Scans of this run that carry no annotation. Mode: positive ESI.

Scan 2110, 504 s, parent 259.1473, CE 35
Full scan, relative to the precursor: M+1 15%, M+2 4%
57.071, 109; 72.987, 104; 73.017, 109; 73.037, 91; 100.927, 88; 101.944, 90; 133.102, 123; 143.187, 112; 144.927, 103; 145.851, 104; 175.112, 166; 212.976, 1000; 217.159, 293; 219.052, 474; 235.992, 892; 241.158, 121

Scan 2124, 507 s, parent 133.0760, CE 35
60.085, 97; 61.011, 115; 72.081, 128; 87.027, 335; 93.058, 123; 98.135, 94; 104.011, 83; 125.047, 354; 133.076, 1000

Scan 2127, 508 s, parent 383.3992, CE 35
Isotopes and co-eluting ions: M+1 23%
54.003, 221; 65.897, 211; 124.946, 279; 193.134, 1000; 313.175, 411

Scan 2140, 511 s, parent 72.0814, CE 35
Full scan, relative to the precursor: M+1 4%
55.055, 137; 56.050, 6; 57.058, 53; 72.081, 1000

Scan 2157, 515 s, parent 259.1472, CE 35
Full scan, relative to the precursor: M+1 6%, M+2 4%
57.071, 294; 74.972, 128; 113.924, 134; 116.998, 153; 164.995, 135; 173.133, 152; 175.112, 162; 194.882, 146; 212.892, 922; 212.976, 445; 217.159, 398; 218.871, 135; 230.902, 1000; 235.908, 186; 235.992, 464; 253.919, 263

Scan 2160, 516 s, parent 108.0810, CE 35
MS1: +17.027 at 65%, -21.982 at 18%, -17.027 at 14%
70.062, 13; 95.053, 11; 108.081, 1000

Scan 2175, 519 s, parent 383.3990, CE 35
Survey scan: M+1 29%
55.032, 367; 62.884, 354; 193.134, 1000; 268.014, 422; 286.218, 467; 301.977, 812; 313.175, 473; 375.290, 414

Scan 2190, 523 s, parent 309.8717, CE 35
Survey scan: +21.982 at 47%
56.956, 137; 84.045, 162; 126.053, 1000; 226.865, 200; 245.959, 224; 304.853, 162

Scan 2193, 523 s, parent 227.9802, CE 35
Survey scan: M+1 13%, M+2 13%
95.086, 60; 104.901, 141; 109.102, 39; 141.001, 71; 141.048, 39; 145.927, 30; 163.938, 345; 170.027, 52; 175.148, 41; 181.948, 1000; 186.954, 135; 204.964, 348; 227.980, 66

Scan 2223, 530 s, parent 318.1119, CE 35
50.918, 49; 74.876, 63; 88.076, 62; 102.990, 53; 105.963, 57; 216.034, 381; 216.047, 94; 219.017, 104; 220.249, 65; 230.033, 155; 248.044, 478; 254.033, 231; 261.843, 62; 268.049, 73; 270.065, 215; 272.044, 139; 272.080, 115; 277.087, 61; 288.075, 177; 290.090, 623; 295.096, 719; 300.144, 112; 313.107, 1000; 318.112, 215

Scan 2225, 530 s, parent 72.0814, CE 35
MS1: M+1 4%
55.055, 156; 57.058, 49; 72.081, 1000

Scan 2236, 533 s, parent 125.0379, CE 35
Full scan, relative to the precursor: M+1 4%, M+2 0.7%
84.012, 68; 100.025, 123; 102.022, 1000; 118.035, 95; 120.014, 118; 120.033, 715; 125.038, 122

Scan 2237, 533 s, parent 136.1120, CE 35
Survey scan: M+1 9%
121.089, 19; 136.112, 1000

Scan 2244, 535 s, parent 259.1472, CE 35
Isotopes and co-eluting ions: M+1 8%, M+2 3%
65.937, 157; 145.991, 158; 156.975, 274; 171.117, 179; 174.985, 386; 179.991, 284; 194.990, 475; 198.001, 340; 212.892, 768; 212.976, 289; 213.001, 804; 213.164, 165; 217.123, 151; 217.159, 498; 226.843, 154; 230.903, 944; 231.175, 188; 235.992, 374; 236.017, 789; 253.919, 150; 254.028, 1000

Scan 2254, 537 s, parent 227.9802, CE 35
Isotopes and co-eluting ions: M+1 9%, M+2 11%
95.086, 58; 104.901, 135; 109.102, 39; 125.071, 35; 141.000, 78; 141.048, 65; 163.938, 333; 170.027, 50; 175.148, 38; 181.948, 1000; 186.954, 118; 204.964, 320; 227.980, 63

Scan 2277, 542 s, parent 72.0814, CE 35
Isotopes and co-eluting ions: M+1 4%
53.039, 6; 55.055, 187; 56.050, 9; 57.058, 66; 72.081, 1000

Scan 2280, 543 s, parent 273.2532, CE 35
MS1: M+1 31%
57.893, 880; 62.985, 901; 102.027, 908; 122.991, 912; 246.040, 1000

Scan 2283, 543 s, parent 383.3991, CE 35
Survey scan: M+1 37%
54.038, 385; 79.878, 454; 193.133, 871; 218.813, 1000; 218.825, 669; 258.147, 353; 272.216, 417; 313.176, 509; 321.121, 443

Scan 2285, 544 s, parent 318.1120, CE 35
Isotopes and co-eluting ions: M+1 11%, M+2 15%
69.078, 43; 71.903, 40; 146.066, 68; 201.007, 47; 203.109, 46; 219.017, 91; 220.174, 126; 220.187, 80; 230.034, 136; 238.848, 50; 248.044, 469; 254.033, 263; 268.049, 116; 270.064, 174; 272.044, 102; 272.081, 160; 286.059, 96; 288.075, 143; 290.090, 720; 293.080, 57; 295.096, 541; 306.207, 55; 313.107, 1000; 314.108, 45; 318.113, 243

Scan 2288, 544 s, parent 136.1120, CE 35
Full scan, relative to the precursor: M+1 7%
121.089, 20; 136.112, 1000

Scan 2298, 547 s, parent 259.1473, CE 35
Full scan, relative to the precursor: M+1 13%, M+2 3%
60.916, 99; 84.886, 117; 86.893, 112; 91.973, 122; 156.975, 268; 174.985, 249; 179.990, 229; 194.882, 164; 194.990, 323; 201.839, 143; 212.892, 919; 212.976, 576; 213.000, 618; 217.159, 302; 230.903, 1000; 231.174, 123; 235.908, 205; 235.992, 224; 236.017, 563; 253.919, 122; 254.028, 482

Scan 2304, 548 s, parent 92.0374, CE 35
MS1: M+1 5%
52.019, 1000; 65.027, 202; 66.022, 108; 79.114, 82; 90.046, 73; 92.037, 115

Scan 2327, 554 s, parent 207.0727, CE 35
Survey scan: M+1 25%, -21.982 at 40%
52.937, 211; 73.063, 199; 100.025, 241; 118.035, 457; 135.839, 220; 143.030, 1000; 183.947, 211; 183.964, 451; 184.043, 418; 187.142, 215

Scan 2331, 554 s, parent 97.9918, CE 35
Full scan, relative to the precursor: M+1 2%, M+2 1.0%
56.966, 1000

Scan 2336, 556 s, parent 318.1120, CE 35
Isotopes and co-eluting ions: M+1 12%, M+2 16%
81.056, 43; 88.076, 55; 151.819, 45; 184.855, 40; 201.006, 76; 215.140, 235; 215.154, 210; 219.017, 90; 230.033, 130; 248.044, 426; 254.033, 202; 268.048, 126; 270.064, 190; 270.279, 54; 272.044, 206; 272.080, 153; 279.237, 52; 286.059, 75; 288.075, 107; 290.090, 599; 290.891, 58; 294.845, 41; 294.863, 62; 295.096, 667; 313.106, 1000; 318.113, 211

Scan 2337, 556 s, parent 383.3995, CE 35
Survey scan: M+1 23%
63.064, 306; 69.949, 305; 70.088, 280; 193.133, 818; 218.858, 1000; 236.925, 292; 280.332, 333

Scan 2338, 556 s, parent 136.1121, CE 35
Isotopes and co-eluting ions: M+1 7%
121.089, 18; 136.112, 1000

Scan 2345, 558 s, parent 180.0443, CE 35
116.989, 33; 134.999, 750; 153.009, 1000; 158.015, 322; 176.025, 488

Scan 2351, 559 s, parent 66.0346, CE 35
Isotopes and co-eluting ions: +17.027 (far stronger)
50.377, 28; 55.450, 29; 61.977, 23; 64.466, 27; 66.035, 1000

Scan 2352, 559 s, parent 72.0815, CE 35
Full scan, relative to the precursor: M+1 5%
53.039, 5; 55.055, 160; 57.058, 55; 72.081, 1000

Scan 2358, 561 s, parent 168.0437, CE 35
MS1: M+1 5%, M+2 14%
58.066, 55; 59.074, 43; 78.023, 47; 84.012, 71; 95.061, 45; 102.022, 826; 104.002, 45; 120.033, 687; 121.994, 54; 122.012, 303; 123.011, 32; 125.038, 82; 126.078, 39; 126.896, 56; 138.055, 43; 140.022, 168; 143.049, 76; 144.969, 36; 145.028, 1000; 150.055, 33; 151.123, 55; 163.020, 137; 163.038, 326; 168.044, 143

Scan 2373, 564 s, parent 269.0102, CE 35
57.954, 293; 158.015, 494; 176.026, 775; 199.041, 377; 218.768, 1000; 222.225, 309; 256.183, 272

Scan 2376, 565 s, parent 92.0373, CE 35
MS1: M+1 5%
50.021, 60; 52.019, 1000; 65.027, 144; 66.022, 71; 66.055, 72; 74.061, 63; 81.032, 63; 92.037, 114

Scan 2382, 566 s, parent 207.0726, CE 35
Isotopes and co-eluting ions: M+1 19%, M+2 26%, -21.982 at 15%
75.874, 133; 100.025, 380; 118.035, 165; 143.030, 1000; 145.050, 242; 160.195, 136; 161.041, 234

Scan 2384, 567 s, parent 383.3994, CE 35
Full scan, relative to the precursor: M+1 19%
59.999, 465; 99.897, 383; 104.094, 416; 123.834, 420; 139.940, 489; 193.134, 1000; 220.978, 451; 281.092, 516; 291.680, 433; 301.997, 616; 313.175, 559; 355.030, 479

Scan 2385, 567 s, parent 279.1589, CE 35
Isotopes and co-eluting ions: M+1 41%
57.071, 184; 62.018, 85; 69.920, 81; 69.948, 101; 72.956, 107; 79.009, 89; 138.026, 96; 149.023, 1000; 167.034, 97; 204.175, 103; 219.057, 111; 219.799, 315; 250.867, 142; 259.826, 99; 260.116, 82

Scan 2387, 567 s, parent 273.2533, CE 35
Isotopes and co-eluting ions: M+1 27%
123.893, 912; 127.993, 999; 181.943, 844; 182.017, 1000

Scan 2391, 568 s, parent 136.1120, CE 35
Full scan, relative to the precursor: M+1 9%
121.089, 18; 136.112, 1000

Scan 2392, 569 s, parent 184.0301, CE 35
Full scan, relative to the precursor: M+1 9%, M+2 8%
60.951, 58; 101.978, 34; 119.988, 507; 137.998, 1000; 143.004, 118; 156.008, 31; 161.014, 277; 184.030, 31

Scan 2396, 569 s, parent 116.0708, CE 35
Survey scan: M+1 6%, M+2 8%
70.066, 1000; 116.071, 347

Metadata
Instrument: Q Exactive
Study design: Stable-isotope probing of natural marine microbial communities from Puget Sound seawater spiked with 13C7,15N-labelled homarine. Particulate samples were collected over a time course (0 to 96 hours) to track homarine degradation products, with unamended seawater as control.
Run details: method: HILIC positive mode DDA; run type: pooled QC; chromatography: HILIC; SeQuant ZIC- pHILIC (150 x 2.1mm,5um); material: Marine particulate matter
Study: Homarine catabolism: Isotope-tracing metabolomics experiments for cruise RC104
